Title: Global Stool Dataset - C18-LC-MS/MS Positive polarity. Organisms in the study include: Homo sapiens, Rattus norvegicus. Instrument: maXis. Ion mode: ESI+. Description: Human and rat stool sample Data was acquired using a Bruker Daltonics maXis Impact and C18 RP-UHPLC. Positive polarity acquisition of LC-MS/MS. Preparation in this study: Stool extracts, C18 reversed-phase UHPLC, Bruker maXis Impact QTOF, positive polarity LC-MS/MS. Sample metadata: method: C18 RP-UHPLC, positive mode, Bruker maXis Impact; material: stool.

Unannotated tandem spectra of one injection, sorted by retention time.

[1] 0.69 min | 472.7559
129.1009; 100,
185.1644; 70,
226.1190; 47,
284.1214; 38,
213.1572; 33,
157.0967; 32,
230.1103; 30,
244.1295; 28,
185.0915; 28,
323.1611; 25,
186.1654; 24,
362.1927; 24,
412.2158; 22,
201.1214; 20,
371.1579; 18,
141.1012; 18,
256.1281; 18,
323.6605; 18,
195.1130; 17,
120.0821; 16,
133.0616; 16,
297.1509; 15,
234.1089; 14,
227.1061; 14,
212.1391; 14,
169.0951; 13,
167.0805; 13,
195.0771; 13,
269.1045; 13,
216.0971; 13,
173.1306; 13,
254.1053; 12,
159.0729; 12,
230.1468; 12,
388.1996; 12,
471.2370; 11

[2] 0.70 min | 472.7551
185.1625; 100,
129.1027; 54,
244.1278; 41,
185.0915; 41,
141.1005; 38,
213.1572; 37,
157.0958; 34,
323.1597; 32,
315.1669; 31,
226.1192; 29,
169.0955; 27,
362.2025; 24,
201.1310; 23,
256.1224; 22,
230.1108; 21,
412.2229; 20,
284.1210; 19,
371.1529; 19,
470.2255; 18,
285.1247; 15,
315.1379; 15,
208.1056; 14,
203.1328; 14,
206.1225; 13,
239.1105; 13,
216.0956; 13,
354.1797; 13,
217.0809; 12,
372.1761; 12,
185.1301; 12,
156.0771; 12,
328.1950; 11,
283.1289; 11,
413.2151; 11,
366.6862; 11,
234.1044; 11

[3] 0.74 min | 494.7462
129.1014; 100,
209.1031; 56,
110.0713; 41,
186.1227; 35,
182.0827; 31,
266.1199; 29,
136.0755; 28,
181.1064; 26,
337.1949; 22,
248.1117; 20,
159.0725; 18,
120.0794; 17,
157.0981; 16,
192.0696; 16,
159.1115; 15,
493.1715; 15,
227.1432; 14,
285.1847; 14,
255.1415; 14,
164.1154; 13,
293.1752; 13,
158.0959; 12,
238.1260; 12,
257.1943; 12,
267.1293; 12,
279.0951; 12,
175.0862; 12,
267.1796; 12,
184.1073; 11,
288.1783; 11,
380.2028; 11,
437.2216; 11,
258.1009; 11,
196.1441; 11,
408.2310; 11,
256.1383; 10

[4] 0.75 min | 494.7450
129.1016; 100,
110.0706; 73,
266.1226; 33,
136.0751; 29,
186.1235; 25,
248.1147; 24,
165.0556; 23,
182.0808; 19,
181.1071; 18,
164.1140; 16,
130.1041; 16,
337.1997; 16,
169.0969; 15,
209.1039; 14,
293.1040; 13,
159.1123; 13,
365.1933; 12,
188.0715; 12,
161.0933; 12,
141.0687; 11,
157.0975; 11,
408.2320; 11,
255.1430; 11,
131.0826; 10,
292.1793; 10,
187.1273; 9,
312.1465; 9,
111.0704; 9,
285.1871; 9,
141.0997; 9,
395.1739; 9,
130.0499; 9,
221.0542; 8,
271.1039; 8,
174.0822; 8,
337.1671; 8

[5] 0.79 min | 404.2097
110.0722; 100,
266.1247; 96,
248.1111; 67,
140.0709; 46,
129.1020; 46,
216.1001; 45,
181.1091; 45,
221.0574; 42,
241.1332; 38,
123.0421; 36,
204.1044; 36,
111.0714; 36,
189.1269; 35,
191.0810; 35,
199.1097; 33,
270.1445; 33,
119.0513; 32,
173.1276; 31,
136.0744; 31,
223.0763; 30,
165.0549; 29,
167.0380; 29,
203.0913; 28,
227.1050; 28,
164.0821; 27,
209.1015; 27,
130.0876; 27,
169.0608; 27,
143.0804; 26,
149.0613; 26,
202.0889; 26,
204.1158; 26,
159.0876; 25,
297.1050; 25,
238.1168; 25,
139.0831; 24

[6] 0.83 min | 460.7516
110.0717; 100,
245.1121; 64,
203.0651; 57,
260.0888; 53,
175.0719; 42,
157.0615; 42,
143.1177; 38,
209.1029; 32,
181.1063; 30,
129.1017; 27,
266.1599; 19,
130.0865; 17,
115.0498; 16,
148.0606; 16,
201.0874; 16,
260.1950; 15,
136.0859; 15,
453.2129; 15,
246.1193; 15,
328.1512; 15,
337.2011; 15,
251.1424; 14,
131.0806; 14,
201.1190; 14,
327.1613; 14,
425.2126; 13,
257.1248; 13,
166.0853; 13,
173.0902; 13,
186.0876; 12,
238.1333; 12,
203.1375; 12,
216.1017; 11,
285.1223; 11,
395.1979; 11,
355.2048; 11

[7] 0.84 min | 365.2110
147.1105; 100,
129.1008; 91,
130.0887; 84,
262.1384; 82,
110.0723; 72,
185.1655; 69,
141.1022; 68,
157.0963; 63,
284.1233; 55,
156.0807; 47,
234.1432; 47,
120.0797; 41,
161.0926; 39,
168.0817; 38,
173.1278; 38,
178.1340; 37,
333.1772; 36,
223.1524; 35,
256.1279; 35,
238.1159; 32,
212.1392; 31,
363.1680; 31,
186.1659; 29,
208.0808; 28,
244.1305; 28,
201.1243; 27,
160.0753; 27,
213.1552; 27,
167.0838; 27,
202.0846; 26,
251.1443; 26,
197.1291; 26,
267.1764; 26,
285.1212; 26,
186.1140; 26,
190.0802; 26

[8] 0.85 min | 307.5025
110.0715; 100,
129.1018; 62,
209.1029; 43,
181.1077; 31,
201.1225; 25,
166.0626; 25,
233.1364; 18,
136.0837; 16,
192.0751; 15,
156.1027; 15,
207.1141; 15,
157.0625; 12,
266.1609; 12,
120.0795; 11,
191.0879; 11,
111.0735; 11,
148.0856; 11,
161.0920; 10,
260.1941; 9,
261.0876; 9,
93.0454; 9,
193.0813; 9,
261.1285; 9,
206.1240; 8,
284.1374; 8,
233.0853; 8,
198.1220; 8,
302.1678; 8,
219.0806; 8,
210.1062; 7,
130.0677; 7,
178.1337; 7,
187.1441; 7,
289.1182; 7,
158.0807; 7,
139.0411; 7

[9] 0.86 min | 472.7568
185.1642; 100,
129.1022; 87,
284.1232; 44,
226.1188; 41,
213.1580; 41,
157.0968; 38,
244.1279; 35,
185.0914; 31,
323.1633; 27,
169.0968; 25,
323.6651; 24,
141.1022; 24,
362.1970; 20,
167.0806; 20,
256.1294; 19,
371.1564; 18,
209.0926; 16,
133.0603; 15,
345.1747; 13,
214.1631; 13,
416.2152; 13,
412.2169; 13,
201.1225; 11,
300.1869; 10,
238.1177; 10,
186.0956; 10,
315.1675; 9,
186.1650; 9,
195.0764; 8,
283.1350; 8,
184.1047; 8,
354.1789; 8,
227.1221; 7,
212.1409; 7,
230.1495; 7,
327.1633; 7

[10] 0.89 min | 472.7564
185.1647; 100,
129.1018; 66,
284.1222; 38,
213.1591; 36,
244.1274; 33,
157.0971; 29,
185.0917; 28,
226.1173; 26,
323.1633; 21,
141.1012; 18,
133.0600; 16,
256.1255; 15,
371.1568; 15,
412.2187; 14,
169.0954; 13,
234.1083; 13,
283.1385; 12,
186.1677; 12,
285.1275; 12,
209.0917; 11,
212.1367; 10,
362.2032; 9,
416.2121; 9,
301.1504; 9,
201.1212; 9,
315.1634; 9,
167.0810; 9,
130.1082; 9,
297.1514; 8,
363.2011; 8,
185.1270; 8,
413.2180; 8,
216.0996; 8,
323.6653; 8,
327.1603; 8,
366.6821; 7

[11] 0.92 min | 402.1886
110.0712; 100,
266.1227; 55,
136.0749; 44,
209.1026; 36,
181.1090; 32,
248.1143; 28,
182.0816; 21,
165.0545; 19,
238.1303; 19,
156.0773; 18,
220.1160; 16,
400.2277; 15,
111.0738; 14,
132.0976; 14,
185.1602; 14,
191.0887; 14,
225.0952; 14,
188.0682; 14,
367.1695; 14,
192.0756; 14,
195.0848; 13,
267.1264; 13,
280.1419; 13,
123.0454; 12,
293.1173; 12,
337.2027; 12,
203.1336; 12,
231.1650; 12,
309.1673; 12,
338.1802; 12,
366.1971; 12,
126.0917; 11,
400.1300; 11,
337.1667; 11,
183.1100; 10,
210.1033; 10

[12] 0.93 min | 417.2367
129.1024; 100,
110.0715; 99,
185.1647; 58,
284.1201; 55,
141.1038; 52,
181.1062; 50,
244.1237; 47,
201.1255; 45,
157.0974; 44,
213.1627; 40,
366.1770; 39,
169.0943; 37,
243.1673; 35,
116.0673; 34,
209.1015; 34,
127.0400; 33,
171.1149; 33,
185.0899; 32,
148.0573; 31,
130.1013; 30,
136.0778; 29,
143.1190; 28,
132.1029; 27,
167.0816; 27,
245.1321; 27,
231.1625; 26,
343.1575; 26,
187.0724; 25,
256.1222; 25,
328.1506; 25,
173.0950; 25,
226.1145; 25,
266.1575; 24,
130.0505; 24,
257.1438; 24,
212.1357; 23

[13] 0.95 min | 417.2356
110.0708; 100,
185.1642; 52,
129.1033; 51,
209.1000; 39,
248.1612; 36,
284.1204; 35,
201.1230; 32,
136.0742; 31,
141.1015; 31,
185.0918; 31,
226.1190; 29,
181.1067; 27,
157.0945; 24,
213.1575; 22,
366.1803; 22,
210.1065; 22,
111.0771; 20,
102.0532; 20,
244.1282; 19,
130.1047; 19,
228.1288; 18,
363.1931; 18,
169.0949; 17,
227.1087; 16,
412.2154; 16,
184.1032; 15,
256.1251; 15,
285.1268; 15,
186.1664; 14,
148.0594; 14,
195.0768; 14,
266.1610; 14,
231.1718; 14,
173.1279; 14,
266.1409; 14,
328.1527; 13

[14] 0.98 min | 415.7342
129.1016; 100,
185.1649; 69,
157.0990; 61,
110.0698; 56,
284.1239; 48,
213.1577; 42,
244.1297; 35,
248.1628; 35,
209.0985; 30,
226.1174; 29,
169.0973; 25,
185.0912; 25,
266.1333; 23,
136.0781; 20,
141.1010; 20,
130.0486; 20,
181.1068; 20,
171.1096; 20,
228.1349; 19,
188.0709; 18,
148.0602; 17,
192.0729; 16,
191.0965; 16,
201.1234; 15,
207.1114; 15,
363.1820; 15,
187.1793; 15,
371.1536; 14,
186.1682; 14,
227.1676; 14,
141.0645; 14,
167.0828; 13,
178.0796; 13,
345.1757; 13,
158.0909; 13,
209.1385; 13

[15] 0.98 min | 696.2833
258.1081; 100,
136.0746; 86,
696.2806; 48,
421.1718; 48,
102.0537; 45,
549.2354; 39,
292.1273; 36,
219.0972; 35,
221.0902; 34,
129.0647; 33,
439.1823; 32,
148.0610; 30,
478.1953; 29,
259.1111; 26,
276.1192; 25,
187.0725; 25,
247.1081; 21,
293.1194; 21,
265.1200; 20,
393.1794; 19,
521.2366; 19,
186.0892; 18,
315.1295; 18,
230.1134; 18,
450.1935; 17,
350.1374; 16,
504.2075; 14,
193.0978; 14,
386.1738; 14,
403.1621; 13,
422.1705; 12,
284.1249; 12,
304.1327; 12,
478.0919; 12,
394.1839; 11,
238.1132; 11

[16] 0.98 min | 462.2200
260.0874; 100,
203.0650; 81,
157.0598; 37,
188.0678; 36,
143.1165; 35,
175.0697; 32,
110.0704; 32,
159.0893; 26,
129.1007; 23,
209.1011; 23,
261.0851; 20,
251.1469; 20,
171.1150; 20,
229.1190; 18,
215.0960; 18,
186.0856; 17,
147.1089; 17,
242.0741; 17,
201.0910; 16,
203.1386; 16,
345.1724; 15,
204.1293; 14,
327.1630; 14,
328.1655; 14,
230.1254; 14,
144.0867; 13,
181.1066; 13,
221.0467; 13,
231.1689; 13,
130.0512; 13,
166.0572; 13,
132.0816; 13,
261.1470; 12,
187.0873; 12,
183.1110; 12,
309.1548; 12

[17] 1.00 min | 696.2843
258.1086; 100,
136.0749; 57,
696.2858; 47,
129.0647; 46,
219.0973; 42,
148.0600; 40,
265.1200; 36,
292.1284; 34,
439.1856; 30,
221.0936; 29,
276.1146; 28,
478.1898; 27,
102.0564; 27,
450.1987; 26,
549.2288; 26,
187.0722; 24,
230.1116; 23,
421.1732; 21,
315.1299; 21,
393.1781; 20,
504.2129; 20,
441.1852; 18,
350.1343; 18,
304.1275; 17,
376.1478; 17,
433.1672; 17,
247.1058; 16,
332.1236; 16,
259.1122; 16,
201.0894; 15,
521.2405; 15,
386.1700; 14,
388.1729; 14,
479.2015; 14,
531.2176; 13,
358.1757; 13

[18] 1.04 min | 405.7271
110.0709; 100,
209.1041; 86,
192.0765; 84,
130.0858; 64,
166.0621; 39,
229.1139; 37,
178.1325; 34,
223.1539; 34,
210.0987; 33,
181.1096; 32,
147.1100; 32,
230.0761; 28,
188.0736; 27,
136.0854; 27,
348.1646; 26,
146.0588; 26,
370.2185; 25,
185.0588; 25,
138.0664; 23,
137.0790; 23,
153.1403; 23,
129.1026; 23,
193.0835; 22,
308.1249; 22,
366.1776; 22,
159.1164; 21,
241.1080; 21,
207.1147; 20,
370.7069; 20,
300.1266; 20,
173.1280; 19,
182.1116; 19,
246.1143; 19,
343.1689; 19,
357.2192; 18,
404.1716; 18

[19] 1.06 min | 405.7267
110.0724; 100,
181.1109; 67,
209.1004; 47,
192.0768; 38,
205.0940; 35,
166.0613; 32,
129.1035; 31,
266.1222; 30,
129.0626; 29,
267.1261; 29,
230.0737; 29,
187.0783; 29,
253.0838; 28,
404.1723; 23,
188.0727; 22,
171.0777; 21,
224.0328; 21,
231.0943; 21,
370.2128; 21,
126.0320; 20,
223.1527; 20,
173.1284; 20,
223.0365; 20,
229.1222; 20,
316.1635; 20,
109.0778; 20,
298.0847; 20,
148.1146; 19,
348.1609; 19,
225.0613; 19,
269.1056; 19,
130.0900; 18,
136.0826; 18,
207.0821; 18,
162.0930; 18,
191.1188; 18

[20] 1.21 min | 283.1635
283.1645; 100,
183.1114; 65,
101.0596; 16,
167.0776; 14,
193.0941; 13,
110.0676; 13,
165.0984; 12,
181.1003; 12,
122.0750; 10,
135.0923; 10,
140.1386; 10,
224.1158; 10,
120.0794; 10,
136.0762; 10,
237.0884; 10,
132.0694; 9,
144.0782; 9,
159.0804; 9,
212.0928; 9,
164.0679; 9,
281.1515; 9,
229.1219; 9,
148.0731; 9,
205.0911; 9,
143.0407; 9,
192.0685; 8,
226.0692; 8,
118.0610; 8,
238.1095; 8,
150.0871; 8,
180.0921; 8,
206.0772; 8,
128.0640; 8,
177.0883; 8,
166.1015; 7,
235.1128; 7

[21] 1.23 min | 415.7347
129.1022; 100,
185.1639; 78,
157.0966; 51,
284.1228; 45,
185.0905; 40,
110.0714; 37,
136.0753; 35,
248.1602; 32,
213.1590; 25,
226.1165; 25,
244.1255; 25,
256.1263; 22,
141.1024; 21,
167.0824; 17,
148.0600; 15,
238.1199; 15,
169.0981; 15,
184.1079; 15,
130.0492; 15,
209.0968; 15,
363.1868; 14,
412.2188; 14,
209.1380; 14,
371.1547; 14,
186.1196; 13,
266.1277; 12,
186.1675; 11,
226.1486; 11,
234.0707; 10,
262.1412; 10,
195.0750; 10,
119.0490; 10,
164.1182; 10,
283.1457; 10,
181.1056; 9,
337.1998; 9

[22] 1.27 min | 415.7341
129.1017; 100,
185.1643; 71,
157.0968; 42,
110.0710; 39,
185.0918; 38,
226.1176; 31,
284.1236; 31,
244.1272; 30,
148.0605; 28,
136.0748; 26,
141.1025; 25,
209.0942; 24,
248.1598; 24,
256.1285; 23,
169.0981; 22,
266.1316; 22,
213.1589; 19,
238.1176; 18,
412.2235; 15,
186.1244; 14,
184.1064; 13,
371.1580; 13,
130.0483; 13,
186.1651; 12,
315.1617; 12,
234.0753; 11,
394.1978; 10,
139.0853; 10,
227.1160; 9,
363.1866; 9,
209.1391; 9,
102.0548; 8,
181.1062; 8,
337.1920; 8,
248.1128; 8,
215.1394; 8

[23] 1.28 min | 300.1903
110.0710; 100,
185.0814; 58,
186.0868; 54,
221.0565; 53,
156.0766; 46,
182.0941; 43,
166.0815; 39,
145.0188; 33,
183.0923; 33,
153.0678; 32,
223.0619; 32,
142.0836; 32,
202.0846; 31,
217.0909; 28,
158.1193; 28,
163.0262; 28,
194.0834; 28,
196.0959; 27,
267.1039; 27,
107.0597; 27,
222.1235; 27,
133.0642; 26,
174.0872; 26,
187.0807; 25,
138.1270; 25,
283.0728; 25,
209.0670; 25,
127.0086; 24,
120.0780; 24,
130.0615; 24,
141.1019; 23,
207.0514; 23,
129.1028; 23,
178.0706; 23,
126.0540; 23,
160.0704; 23

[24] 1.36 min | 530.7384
148.0587; 100,
231.0979; 70,
110.0709; 61,
136.0756; 39,
130.0500; 38,
201.0846; 36,
209.1014; 32,
337.1944; 29,
314.1236; 28,
365.1876; 27,
266.1228; 24,
232.1030; 24,
159.0884; 23,
408.2357; 23,
199.1072; 23,
371.1291; 21,
248.1119; 21,
220.0957; 20,
188.0664; 19,
153.0974; 19,
169.0996; 18,
219.0932; 18,
273.1349; 18,
528.2523; 18,
465.2542; 18,
513.2544; 18,
238.1091; 17,
327.0964; 17,
519.2642; 17,
370.1691; 16,
181.1051; 16,
337.1409; 15,
157.1376; 15,
362.1140; 15,
137.0788; 15,
171.1085; 15

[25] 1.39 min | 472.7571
185.1639; 100,
129.1024; 79,
213.1586; 60,
157.0975; 52,
226.1186; 46,
244.1277; 43,
323.1650; 38,
185.0927; 32,
371.1562; 24,
284.1236; 23,
412.2185; 22,
141.1021; 21,
167.0815; 18,
323.6600; 18,
315.1628; 16,
345.1753; 15,
169.0988; 14,
209.0897; 14,
416.2162; 13,
210.1237; 13,
186.1650; 13,
413.2224; 12,
301.1482; 12,
234.1060; 12,
230.1490; 12,
144.0818; 12,
256.1270; 11,
362.2035; 11,
201.1222; 11,
173.1259; 11,
133.0628; 10,
324.1691; 10,
366.6844; 10,
184.1064; 9,
460.1994; 9,
214.1610; 9

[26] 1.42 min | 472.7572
185.1633; 100,
129.1014; 72,
213.1590; 44,
157.0974; 41,
226.1186; 35,
284.1212; 34,
185.0942; 33,
244.1290; 30,
362.2031; 28,
323.1614; 25,
141.1012; 23,
371.1543; 22,
186.1663; 19,
201.1241; 19,
412.2219; 19,
144.0818; 18,
256.1249; 18,
167.0868; 16,
227.1174; 16,
234.1064; 15,
238.1170; 14,
169.0968; 14,
212.1385; 13,
327.1628; 13,
209.0931; 13,
366.6868; 12,
345.1742; 12,
133.0602; 11,
257.1323; 11,
323.6662; 11,
110.0626; 11,
207.1080; 10,
216.1000; 10,
301.1570; 10,
130.1030; 10,
297.1546; 10

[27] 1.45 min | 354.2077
136.0755; 100,
129.1021; 43,
119.0499; 23,
239.1511; 23,
240.1347; 23,
147.0448; 14,
339.2023; 12,
181.0955; 11,
110.0707; 9,
91.0558; 9,
130.1039; 8,
171.1517; 7,
241.1392; 7,
183.1460; 7,
137.0790; 7,
256.1638; 7,
189.1203; 6,
292.1230; 6,
352.1800; 6,
222.1240; 6,
101.1078; 5,
267.0173; 5,
311.2105; 5,
308.0952; 5,
321.1940; 5,
202.0863; 5,
216.0971; 5,
210.1571; 5,
258.0808; 5,
294.1799; 5,
128.0834; 4,
196.1105; 4,
207.1263; 4,
312.2131; 4,
139.0892; 4,
228.1742; 4

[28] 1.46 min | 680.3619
680.3626; 100,
446.2613; 98,
349.2075; 44,
248.1602; 40,
428.2498; 34,
207.1126; 33,
359.1877; 29,
199.1057; 26,
147.1141; 23,
171.1121; 21,
235.1090; 21,
181.0954; 20,
230.1490; 18,
410.2441; 14,
384.2196; 14,
446.3168; 13,
447.2643; 13,
300.1550; 12,
339.1924; 11,
283.1436; 10,
162.0941; 9,
129.1024; 9,
231.1530; 9,
282.1446; 9,
515.3298; 9,
254.1593; 9,
191.0998; 9,
185.0925; 8,
264.1294; 8,
376.1243; 8,
662.3476; 8,
208.1214; 8,
361.1543; 8,
498.2470; 8,
230.2009; 8,
341.1783; 7

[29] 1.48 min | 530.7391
148.0616; 100,
231.0960; 90,
110.0720; 66,
365.1935; 57,
337.1931; 44,
136.0755; 38,
130.0496; 35,
284.1595; 32,
159.0863; 25,
181.1038; 25,
149.0605; 24,
248.1193; 23,
493.2559; 22,
241.1353; 22,
219.1028; 20,
185.1692; 20,
183.1129; 19,
213.1596; 19,
254.0751; 18,
266.1292; 18,
377.1994; 18,
275.1017; 18,
240.1289; 18,
332.1436; 17,
367.1858; 17,
207.1122; 17,
247.1104; 17,
340.2083; 17,
209.1025; 16,
244.1265; 16,
173.1301; 16,
192.0744; 16,
409.2331; 16,
358.1333; 16,
394.1822; 16,
310.2570; 15

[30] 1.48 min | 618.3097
488.2903; 100,
539.9926; 99,
393.9726; 88,
185.1233; 72,
157.1357; 65,
197.0949; 57,
150.0545; 55,
269.1263; 48,
531.2573; 48,
616.2739; 46,
455.9910; 43,
470.2741; 43,
333.9445; 42,
456.9984; 41,
234.0893; 38,
568.3239; 38,
602.3038; 37,
489.2809; 35,
540.1873; 35,
166.0824; 35,
207.1118; 35,
306.1578; 35,
188.0480; 34,
279.0576; 34,
368.2219; 34,
418.1878; 34,
214.1331; 33,
411.1609; 33,
382.2043; 32,
129.9470; 32,
203.0412; 32,
408.1066; 32,
410.2143; 32,
111.0484; 31,
235.0513; 31,
471.2927; 31

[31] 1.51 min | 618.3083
540.0065; 100,
488.2773; 99,
213.1595; 67,
306.1544; 54,
558.0084; 53,
420.1855; 50,
616.3595; 48,
251.1095; 46,
133.0582; 44,
391.9626; 43,
157.1348; 42,
226.1214; 42,
269.1326; 42,
185.1306; 40,
175.1163; 38,
159.0773; 37,
476.1984; 37,
331.9492; 36,
418.1801; 36,
216.1416; 36,
577.3177; 35,
603.2272; 35,
393.9630; 35,
166.0901; 34,
227.9170; 34,
477.9853; 34,
387.0862; 33,
74.0528; 33,
470.2716; 33,
215.1404; 32,
414.0474; 32,
202.1317; 31,
212.8955; 31,
299.0967; 31,
447.2473; 31,
403.1269; 30

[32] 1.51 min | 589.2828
258.1076; 100,
374.1548; 64,
284.1226; 63,
401.2007; 59,
213.0859; 55,
200.1009; 47,
201.0863; 43,
329.1483; 43,
129.0642; 41,
227.1018; 39,
230.1122; 35,
101.0672; 32,
185.1641; 31,
375.1542; 29,
199.1062; 29,
215.1375; 28,
330.1544; 28,
277.0970; 26,
259.0981; 26,
304.1479; 24,
102.0556; 24,
148.0583; 24,
285.1177; 24,
189.1241; 24,
125.1053; 23,
414.2320; 23,
442.2267; 22,
172.1138; 21,
159.0752; 21,
272.1209; 21,
402.2051; 21,
143.0798; 20,
161.0922; 20,
301.1489; 19,
238.1032; 19,
129.0880; 19

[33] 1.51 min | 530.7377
148.0595; 100,
231.0971; 71,
110.0705; 52,
136.0751; 46,
130.0512; 41,
314.1326; 32,
248.1122; 31,
266.1252; 30,
181.1095; 30,
337.1945; 30,
209.1020; 25,
199.1055; 25,
337.1582; 23,
219.0979; 22,
207.1103; 21,
365.1844; 20,
147.0418; 19,
115.0839; 18,
332.1425; 18,
390.2097; 17,
284.1650; 17,
183.1103; 16,
276.1206; 16,
356.0971; 16,
275.1001; 15,
394.2180; 15,
280.1349; 15,
321.1057; 15,
102.0555; 14,
129.1017; 14,
157.1319; 13,
286.1342; 13,
403.2027; 13,
355.1198; 13,
466.2021; 13,
401.0701; 13

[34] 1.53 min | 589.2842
258.1074; 100,
213.0867; 65,
329.1479; 61,
401.2044; 58,
284.1226; 49,
185.0873; 44,
201.0875; 44,
261.1405; 43,
129.0656; 42,
102.0545; 39,
259.1129; 31,
230.1140; 31,
414.2299; 30,
227.1019; 29,
199.1070; 29,
374.1544; 27,
301.1500; 27,
157.1351; 26,
259.0916; 25,
442.2269; 25,
183.0781; 24,
173.0934; 22,
136.0779; 20,
185.1283; 20,
242.1514; 20,
148.0604; 19,
526.2658; 17,
143.0813; 16,
313.1967; 16,
323.1702; 16,
187.0694; 16,
197.1236; 16,
331.1459; 15,
302.1302; 15,
332.1487; 14,
314.1355; 14

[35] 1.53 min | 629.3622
327.2018; 100,
228.1352; 93,
199.1423; 88,
204.0967; 74,
171.1489; 71,
299.1750; 55,
200.1379; 51,
328.2007; 37,
426.2661; 35,
270.1778; 34,
398.2749; 34,
187.0701; 34,
253.1900; 27,
432.2259; 25,
214.0836; 24,
413.1705; 24,
629.3582; 23,
172.1516; 23,
279.0941; 22,
355.2338; 22,
133.0603; 22,
300.2082; 21,
201.1416; 21,
427.2772; 20,
364.1404; 20,
431.2176; 20,
399.2892; 20,
307.0743; 19,
355.1996; 19,
531.2868; 18,
381.2600; 17,
565.2383; 17,
143.1206; 17,
469.3152; 16,
173.0671; 16,
282.1807; 16

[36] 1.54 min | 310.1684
304.1602; 100,
175.1184; 47,
289.1335; 41,
269.1272; 28,
157.1379; 26,
112.0865; 24,
120.0822; 23,
286.1542; 22,
306.1615; 19,
247.1107; 19,
209.0888; 19,
175.0808; 18,
308.1545; 18,
287.1361; 18,
251.1154; 18,
150.0556; 17,
228.1072; 15,
175.0352; 14,
308.1087; 14,
142.0820; 14,
119.0609; 14,
158.0926; 14,
138.0664; 13,
174.0894; 13,
182.1138; 13,
115.0894; 13,
141.0840; 13,
192.1001; 13,
241.1219; 13,
149.0720; 12,
202.0809; 12,
246.1190; 12,
130.0972; 12,
144.0796; 12,
266.1453; 12,
148.0768; 12

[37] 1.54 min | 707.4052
292.1284; 100,
519.2877; 87,
181.0950; 84,
231.0970; 75,
129.1012; 51,
707.4020; 48,
618.3624; 47,
136.0743; 41,
520.2892; 37,
416.2850; 36,
420.2241; 35,
183.1454; 33,
502.2690; 28,
619.3727; 28,
240.1350; 26,
332.1467; 23,
421.2220; 23,
456.2082; 22,
233.1005; 21,
292.1884; 21,
398.6538; 19,
342.1637; 18,
417.2876; 18,
201.1285; 17,
228.1675; 17,
428.2193; 17,
459.0743; 17,
429.1949; 16,
164.0662; 16,
309.1515; 16,
491.3027; 16,
199.1098; 16,
355.1572; 16,
640.2176; 16,
455.1898; 15,
293.1372; 15

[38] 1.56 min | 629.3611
228.1323; 100,
327.2007; 79,
171.1471; 62,
199.1424; 38,
398.2757; 37,
299.1717; 34,
200.1392; 34,
398.2440; 34,
204.0974; 27,
426.2735; 27,
431.2255; 27,
171.1088; 24,
497.3071; 20,
133.0594; 19,
299.2030; 19,
211.1431; 18,
271.1711; 18,
157.0974; 18,
183.1085; 18,
205.1010; 16,
629.3541; 15,
187.0790; 15,
303.1663; 15,
229.1349; 15,
370.2554; 15,
355.2449; 15,
244.0901; 14,
215.1418; 14,
253.1919; 14,
452.2888; 14,
282.1853; 13,
171.0724; 12,
381.2564; 12,
414.1854; 12,
272.0985; 11,
129.1025; 11

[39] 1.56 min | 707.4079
519.2924; 100,
231.0966; 82,
136.0737; 74,
292.1286; 62,
416.2893; 51,
520.2863; 48,
618.3662; 47,
707.4125; 42,
420.2248; 39,
181.0973; 34,
129.1021; 33,
383.1573; 31,
456.2028; 31,
171.1147; 30,
384.2257; 29,
491.2936; 20,
228.1665; 19,
240.1351; 18,
345.2473; 17,
619.3573; 16,
373.1680; 16,
411.1845; 15,
238.1608; 15,
257.1620; 15,
293.1321; 15,
255.0741; 15,
417.3025; 15,
202.0949; 15,
256.1677; 15,
455.2918; 15,
459.1638; 15,
438.1947; 15,
182.1002; 14,
127.0449; 14,
367.1861; 14,
341.1754; 14

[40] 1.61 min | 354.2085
136.0755; 100,
129.1022; 41,
239.1490; 22,
119.0491; 21,
240.1340; 18,
147.0436; 14,
222.1234; 11,
181.0981; 9,
137.0800; 8,
183.1501; 8,
339.2025; 7,
91.0550; 6,
138.1294; 5,
311.2062; 5,
128.0815; 5,
294.1801; 4,
202.0853; 4,
256.1640; 4,
321.1895; 4,
292.1277; 4,
139.0854; 3,
338.2164; 3,
241.1341; 3
